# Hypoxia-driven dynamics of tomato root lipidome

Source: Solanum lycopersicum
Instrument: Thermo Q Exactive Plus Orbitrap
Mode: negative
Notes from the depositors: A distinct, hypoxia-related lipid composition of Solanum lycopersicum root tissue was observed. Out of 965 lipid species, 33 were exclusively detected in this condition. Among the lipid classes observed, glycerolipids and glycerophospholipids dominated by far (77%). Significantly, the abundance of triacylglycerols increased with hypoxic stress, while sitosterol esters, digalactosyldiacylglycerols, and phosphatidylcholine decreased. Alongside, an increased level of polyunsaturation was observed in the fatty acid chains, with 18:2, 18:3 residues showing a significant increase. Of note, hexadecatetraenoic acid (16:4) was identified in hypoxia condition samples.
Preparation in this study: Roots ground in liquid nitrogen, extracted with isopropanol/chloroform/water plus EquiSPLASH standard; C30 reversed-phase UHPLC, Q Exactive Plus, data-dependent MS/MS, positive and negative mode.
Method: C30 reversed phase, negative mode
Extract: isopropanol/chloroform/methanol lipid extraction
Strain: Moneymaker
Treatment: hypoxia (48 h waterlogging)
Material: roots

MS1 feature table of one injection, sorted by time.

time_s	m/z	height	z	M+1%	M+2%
218	117.9349	3.7e5	-	-	-
218	113.9875	3.0e5	-	-	-
218	438.1351	2.9e5	1	34	-
218	101.9227	1.3e5	-	-	-
218	112.9883	9.4e4	-	-	-
219	117.9177	2.8e5	-	-	-
219	393.1377	7.8e4	1	36	-
223	113.0226	1.0e5	-	-	-
223	112.9809	8.8e4	-	-	-
223	112.9462	8.3e4	-	-	-
223	117.9349	3.7e5	-	-	-
225	112.9881	9.0e4	-	-	-
225	114.9327	2.3e5	-	-	-
225	112.9451	1.0e5	-	-	-
226	117.9177	2.4e5	-	-	-
226	420.1458	9.5e4	-	-	-
226	424.1449	8.2e4	1	36	-
227	377.1426	3.9e5	1	31	-
228	536.1174	1.1e5	1	41	-
228	277.2173	1.0e5	-	-	-
229	248.9603	6.8e4	-	-	-
229	317.2333	6.5e4	-	-	-
231	226.9781	3.4e5	-	-	-
231	112.9803	9.4e4	-	-	-
231	112.9884	8.6e4	-	-	-
231	117.9350	3.6e5	-	-	-
231	100.9245	3.3e5	-	-	-
231	133.9223	3.0e5	-	-	-
233	117.9177	2.6e5	-	-	-
234	133.9223	3.3e5	-	-	-
234	144.9283	7.0e4	-	-	-
235	113.9249	4.9e5	-	-	-
237	100.9245	3.8e5	-	-	-
237	101.9400	2.5e5	-	-	-
237	115.9151	6.4e4	-	-	-
238	303.8985	4.8e5	-	-	-
238	117.9350	3.7e5	-	-	-
239	147.9200	1.1e5	-	-	-
239	102.9305	6.7e4	-	-	-
240	144.9162	7.2e4	-	-	-
240	115.9151	6.7e4	-	-	-
240	100.9245	3.6e5	-	-	-
240	737.3967	6.6e4	1	50	-
241	117.9349	4.1e5	-	-	-
241	144.9284	6.8e4	-	-	-
241	133.9223	3.9e5	-	-	-
241	115.8799	6.3e4	-	-	-
243	159.0652	5.3e5	-	-	-
243	128.0340	3.2e5	-	-	-
243	129.0180	3.0e5	-	-	-
243	129.0544	2.4e5	-	-	-
243	201.1126	2.2e5	-	-	-
243	186.1128	2.1e5	-	-	-
243	136.8904	2.0e5	-	-	-
243	221.0815	2.0e5	-	-	-
243	185.0811	2.0e5	-	-	-
243	137.0232	1.8e5	-	-	-
243	162.0186	1.7e5	-	-	-
243	145.0859	1.6e5	-	-	-
243	179.8914	1.5e5	-	-	-
243	171.0653	1.5e5	-	-	-
243	157.0496	1.5e5	-	-	-
243	143.0338	1.3e5	-	-	-
243	122.0234	1.3e5	-	-	-
243	147.0651	1.2e5	-	-	-
243	213.9102	1.2e5	-	-	-
243	165.0183	1.1e5	-	-	-
243	193.0344	1.1e5	-	-	-
243	128.9272	9.5e4	-	-	-
243	211.0971	9.3e4	-	-	-
243	233.0664	9.1e4	-	-	-
243	134.0459	9.1e4	-	-	-
243	199.0969	8.9e4	-	-	-
243	215.1283	8.6e4	-	-	-
243	130.0497	8.4e4	-	-	-
243	261.1344	8.4e4	-	-	-
243	116.0339	8.1e4	-	-	-
243	201.0762	7.9e4	-	-	-
243	135.8936	6.8e4	-	-	-
243	144.0655	6.8e4	-	-	-
243	172.0970	6.4e4	-	-	-
243	151.0390	6.4e4	-	-	-
243	143.0702	6.4e4	-	-	-
243	158.0812	6.3e4	-	-	-
246	327.1269	9.0e4	-	-	-
247	100.9245	3.7e5	-	-	-
247	372.1246	2.8e5	1	25	-
249	117.9177	2.9e5	-	-	-
249	113.0227	8.5e4	-	-	-
249	174.9254	8.5e4	-	-	-
250	113.9249	4.9e5	-	-	-
250	133.9223	3.9e5	-	-	-
250	304.8985	1.2e5	-	-	-
250	297.2436	6.8e4	-	-	-
251	144.9160	7.1e4	-	-	-
251	115.9153	6.8e4	-	-	-
252	117.9350	4.3e5	-	-	-
252	100.9245	3.9e5	-	-	-
252	199.8504	3.3e5	-	-	-
252	101.9400	2.5e5	-	-	-
252	293.8698	6.2e4	-	-	-
253	115.9593	6.7e4	1	14	-
253	144.9167	7.9e4	-	-	-
253	115.9151	7.1e4	-	-	-
254	257.9085	4.7e5	-	-	-
254	113.9249	5.1e5	-	-	-
254	144.9282	8.4e4	-	-	-
255	117.9177	3.2e5	-	-	-
257	213.9181	1.7e5	-	-	-
258	163.8963	1.6e5	-	-	-
260	101.9400	2.4e5	-	-	-
260	568.3619	1.4e5	1	35	8
261	144.9173	8.0e4	-	-	-
263	144.8653	7.1e4	-	-	-
264	113.9249	4.8e5	-	-	-
264	113.9875	2.2e5	-	-	-
264	119.9230	9.5e4	-	-	-
265	113.0233	7.9e4	-	-	-
266	398.1403	1.3e5	-	-	-
267	241.9134	1.0e5	-	-	-
268	101.9400	2.5e5	-	-	-
268	142.9278	5.6e5	-	-	-
268	417.8758	6.5e4	-	-	-
269	149.9357	4.8e5	-	-	-
269	480.3096	1.9e5	-	-	-
269	115.8786	7.2e4	-	-	-
269	113.9249	5.2e5	-	-	-
269	115.9154	7.1e4	-	-	-
270	144.9778	7.1e4	-	-	-
271	115.9591	6.8e4	-	-	-
272	133.9223	3.6e5	-	-	-
273	144.9163	7.6e4	-	-	-
273	115.9153	7.1e4	-	-	-
273	112.9800	8.0e4	-	-	-
274	285.2436	1.7e5	1	18	-
274	113.0236	9.0e4	-	-	-
274	144.9283	7.9e4	-	-	-
274	100.9245	4.2e5	-	-	-
274	117.9177	3.1e5	-	-	-
274	101.9400	2.5e5	-	-	-
274	130.9277	1.9e5	-	-	-
274	115.9599	7.0e4	-	-	-
274	144.9795	6.5e4	-	-	-
275	117.9350	4.8e5	-	-	-
275	115.8790	7.2e4	-	-	-
275	144.9174	7.1e4	-	-	-
275	144.8661	7.0e4	-	-	-
275	113.9249	5.0e5	-	-	-
275	133.9223	4.1e5	-	-	-
275	102.9305	9.7e4	-	-	-
278	100.9245	3.2e5	-	-	-
280	158.9688	6.3e4	-	-	-
281	492.1435	7.5e4	1	47	-
281	659.3936	7.3e4	1	27	-
282	426.1608	1.4e5	-	-	-
282	112.9451	1.4e5	-	-	-
282	408.1610	1.1e5	1	34	-
282	196.9211	8.6e4	-	-	-
282	158.9675	7.4e4	-	-	-
283	113.0226	1.6e5	-	-	-
283	112.9800	1.2e5	-	-	-
283	114.9885	9.6e4	-	-	-
285	779.4073	6.7e4	1	49	-
287	142.9278	3.9e5	-	-	-
287	117.9177	2.6e5	-	-	-
287	112.9802	1.1e5	-	-	-
287	158.9897	8.9e4	-	-	-
287	265.1443	1.6e5	1	22	-
287	498.9701	6.8e4	-	-	-
288	380.1650	1.4e5	-	-	-
288	112.9455	1.2e5	-	-	-
289	131.9144	3.3e5	-	-	-
289	386.1404	2.7e5	1	23	-
289	112.9808	9.8e4	-	-	-
291	158.9897	9.1e4	-	-	-
291	341.1425	8.6e4	-	-	-
291	408.3348	6.1e4	1	30	-
293	159.0400	7.7e4	-	-	-
293	115.9603	6.1e4	-	-	-
293	113.0231	1.5e5	-	-	-
293	112.9799	1.2e5	-	-	-
293	496.9731	7.1e4	-	-	-
293	176.9124	6.8e4	-	-	-
294	117.9177	2.7e5	-	-	-
294	146.9223	1.5e5	1	9	-
294	349.2418	1.0e5	1	31	-
294	428.1871	1.6e5	1	44	13
294	261.9142	8.4e4	-	-	-
295	293.1759	3.0e5	1	17	-
295	145.0495	2.3e5	-	-	-
295	279.0722	1.2e5	-	-	-
295	145.0859	8.8e4	-	-	-
295	251.0408	8.7e4	-	-	-
295	377.1638	8.2e4	-	-	-
295	137.0232	7.0e4	-	-	-
297	113.9875	4.0e5	-	-	-
297	658.3909	2.3e5	1	52	13
297	422.1616	1.5e5	1	30	-
297	414.1272	1.3e5	1	25	30
297	163.0238	1.0e5	-	-	-
297	395.1532	6.5e4	1	26	-
298	279.2329	4.4e5	1	20	-
298	325.2385	2.4e5	-	-	-
298	538.1331	2.3e5	1	43	-
298	158.9689	7.5e4	-	-	-
298	131.9144	2.9e5	-	-	-
298	248.9603	2.1e5	-	-	-
298	112.9883	1.3e5	-	-	-
298	112.9809	1.2e5	-	-	-
300	142.9278	4.5e5	-	-	-
300	313.2386	7.1e4	-	-	-
300	226.9781	4.2e5	-	-	-
300	112.9802	1.3e5	-	-	-
300	115.9152	6.9e4	-	-	-
301	100.9245	3.5e5	-	-	-
301	115.8786	6.6e4	-	-	-
303	113.9249	4.9e5	-	-	-
303	131.9144	3.5e5	-	-	-
305	115.9152	7.4e4	-	-	-
306	117.9350	5.2e5	-	-	-
306	100.9245	3.9e5	-	-	-
306	117.9177	2.6e5	-	-	-
306	163.9208	8.2e4	-	-	-
306	112.9808	7.3e4	-	-	-
306	386.1404	1.7e5	1	23	-
307	145.9255	1.5e5	-	-	-
308	114.9327	3.2e5	-	-	-
308	112.9799	7.4e4	-	-	-
308	146.9207	2.7e5	-	-	-
309	133.9223	3.9e5	-	-	-
309	100.9245	3.9e5	-	-	-
309	117.9177	3.4e5	-	-	-
309	101.9400	2.4e5	-	-	-
309	112.9883	8.5e4	-	-	-
309	113.0228	1.3e5	-	-	-
310	101.9227	1.1e5	-	-	-
310	131.9144	3.8e5	-	-	-
311	101.9323	3.0e5	-	-	-
311	117.9238	1.1e5	-	-	-
311	134.9206	1.0e5	-	-	-
311	112.9456	9.2e4	-	-	-
311	115.8792	7.6e4	-	-	-
311	461.2470	7.5e4	-	-	-
311	615.3151	6.3e4	1	38	-
312	117.9177	3.1e5	-	-	-
317	257.9085	4.1e5	-	-	-
317	100.9245	3.7e5	-	-	-
317	299.2592	6.3e4	1	20	-
318	173.9253	5.3e5	-	-	-
318	134.9205	9.8e4	-	-	-
318	144.9787	6.8e4	1	15	-
318	133.9223	3.8e5	-	-	-
318	163.8963	1.1e5	1	8	45
318	115.9597	6.9e4	-	-	-
318	115.9151	6.5e4	-	-	-
319	101.9400	2.8e5	-	-	-
320	417.8758	7.2e4	-	-	-
321	102.9304	6.6e4	-	-	-
324	144.9165	6.9e4	-	-	-
324	112.9453	6.7e4	-	-	-
324	179.8914	1.2e5	-	-	-
325	117.9177	3.0e5	-	-	-
325	665.3579	6.8e4	-	-	-
327	115.9153	7.0e4	-	-	-
327	144.9167	6.9e4	-	-	-
327	113.0236	6.7e4	-	-	-
327	293.8698	6.5e4	-	-	-
327	112.9800	6.5e4	-	-	-
327	174.9254	6.4e4	-	-	-
329	113.9248	4.8e5	-	-	-
329	133.9223	3.6e5	-	-	-
329	117.9177	2.8e5	-	-	-
329	117.9238	9.3e4	-	-	-
329	301.9040	6.2e4	-	-	-
330	115.8785	7.1e4	-	-	-
330	144.8656	6.6e4	-	-	-
330	241.9134	8.2e4	-	-	-
330	144.9163	7.1e4	-	-	-
331	303.8985	5.1e5	-	-	-
331	213.9181	1.4e5	-	-	-
331	200.8508	8.3e4	-	-	-
331	115.9153	6.3e4	-	-	-
331	100.9245	3.7e5	-	-	-
331	131.9144	3.6e5	-	-	-
331	146.9222	1.1e5	-	-	-
331	148.9177	1.0e5	-	-	-
332	119.9230	1.0e5	-	-	-
332	119.9306	6.4e4	-	-	-
332	304.8985	1.2e5	-	-	-
332	113.0228	9.1e4	-	-	-
332	144.9788	6.7e4	-	-	-
332	115.9599	6.7e4	-	-	-
334	210.9159	7.2e4	-	-	-
334	112.9454	6.7e4	-	-	-
334	115.9149	6.3e4	-	-	-
336	113.9875	2.2e5	-	-	-
338	117.9177	2.7e5	-	-	-
338	115.8793	6.4e4	-	-	-
338	113.9249	4.6e5	-	-	-
338	133.9223	3.6e5	-	-	-
338	114.9327	2.6e5	-	-	-
338	113.9875	2.5e5	-	-	-
338	130.9277	1.7e5	-	-	-
338	101.9227	1.2e5	-	-	-
340	438.1715	1.0e5	1	34	-
341	113.9248	4.9e5	-	-	-
341	100.9245	3.7e5	-	-	-
341	117.9177	2.8e5	-	-	-
341	114.9327	2.6e5	-	-	-
342	115.9597	6.5e4	-	-	-
342	144.9786	6.5e4	-	-	-
344	115.9153	6.2e4	-	-	-
346	113.9249	4.6e5	-	-	-
346	101.9400	2.1e5	-	-	-
346	213.9102	1.0e5	-	-	-
346	144.9175	8.0e4	-	-	-
346	144.9164	7.4e4	-	-	-
346	112.9802	7.2e4	-	-	-
346	115.9151	6.8e4	-	-	-
349	142.9278	5.3e5	-	-	-
349	131.9144	3.3e5	-	-	-
349	117.9350	4.8e5	-	-	-
350	101.9400	2.1e5	-	-	-
351	112.9799	7.4e4	-	-	-
353	211.0792	7.4e4	-	-	-
353	113.0226	1.5e5	-	-	-
355	117.9177	2.1e5	-	-	-
355	112.9460	1.3e5	-	-	-
355	112.9874	1.0e5	-	-	-
355	158.9896	8.9e4	-	-	-
356	113.9875	4.3e5	-	-	-
356	113.0234	1.7e5	-	-	-
356	356.1655	1.4e5	-	-	-
356	611.3936	8.7e4	1	23	-
356	468.1432	8.6e4	1	32	-
356	158.9675	7.1e4	-	-	-
357	114.9885	1.1e5	-	-	-
357	501.3139	7.5e4	-	-	-
357	113.9875	4.6e5	-	-	-
357	112.9445	1.2e5	-	-	-
358	117.9177	2.3e5	-	-	-
358	112.9805	1.2e5	-	-	-
359	113.0228	1.7e5	-	-	-
359	117.9350	3.9e5	-	-	-
359	112.9799	1.3e5	-	-	-
360	384.1611	1.1e5	-	-	-
361	113.0235	1.5e5	-	-	-
362	100.9245	2.3e5	-	-	-
362	117.9177	2.4e5	-	-	-
363	113.9875	4.6e5	-	-	-
363	142.9278	3.5e5	-	-	-
363	112.9895	6.2e4	-	-	-
364	112.9454	1.3e5	-	-	-
364	113.0219	6.8e4	-	-	-
365	145.0494	1.6e5	-	-	-
365	117.9350	4.0e5	-	-	-
365	113.0229	1.7e5	-	-	-
365	112.9883	1.3e5	-	-	-
365	147.9200	1.1e5	-	-	-
365	471.3116	1.0e5	1	36	-
366	159.0387	6.3e4	-	-	-
366	293.1758	1.6e5	1	25	-
367	342.8550	1.5e5	-	-	-
367	341.8573	1.1e5	-	-	-
367	112.9462	1.1e5	-	-	-
368	113.9875	4.5e5	-	-	-
368	514.1330	2.6e5	1	37	11
368	146.9223	1.5e5	-	-	-
368	332.8265	7.0e4	-	-	-
368	398.1614	1.4e5	1	27	-
368	390.1272	1.1e5	-	-	-
368	353.1638	8.8e4	1	19	-
368	371.1531	6.8e4	-	-	-
369	610.3906	3.2e5	1	41	12
369	255.2329	1.7e5	1	18	-
369	301.2385	1.4e5	1	18	-
369	112.9799	1.3e5	-	-	-
370	248.9603	2.9e5	-	-	-
370	294.9503	6.5e4	-	-	-
370	261.9142	7.7e4	-	-	-
370	158.9090	7.3e4	-	-	-
371	636.4058	9.2e4	1	47	-
371	271.0161	6.2e4	-	-	-
372	113.9875	4.5e5	-	-	-
372	112.9800	1.3e5	-	-	-
373	117.9349	3.8e5	-	-	-
374	382.1771	6.9e4	-	-	-
374	115.9150	6.4e4	-	-	-
375	117.9177	2.8e5	-	-	-
376	100.9245	3.3e5	-	-	-
376	113.0240	6.4e4	-	-	-
377	142.9278	4.9e5	-	-	-
378	115.8786	6.6e4	-	-	-
378	117.9177	3.0e5	-	-	-
378	115.9153	6.8e4	-	-	-
379	117.9350	4.7e5	-	-	-
379	131.9144	3.0e5	-	-	-
379	144.9281	6.3e4	-	-	-
379	115.9593	6.3e4	-	-	-
380	112.9808	8.8e4	-	-	-
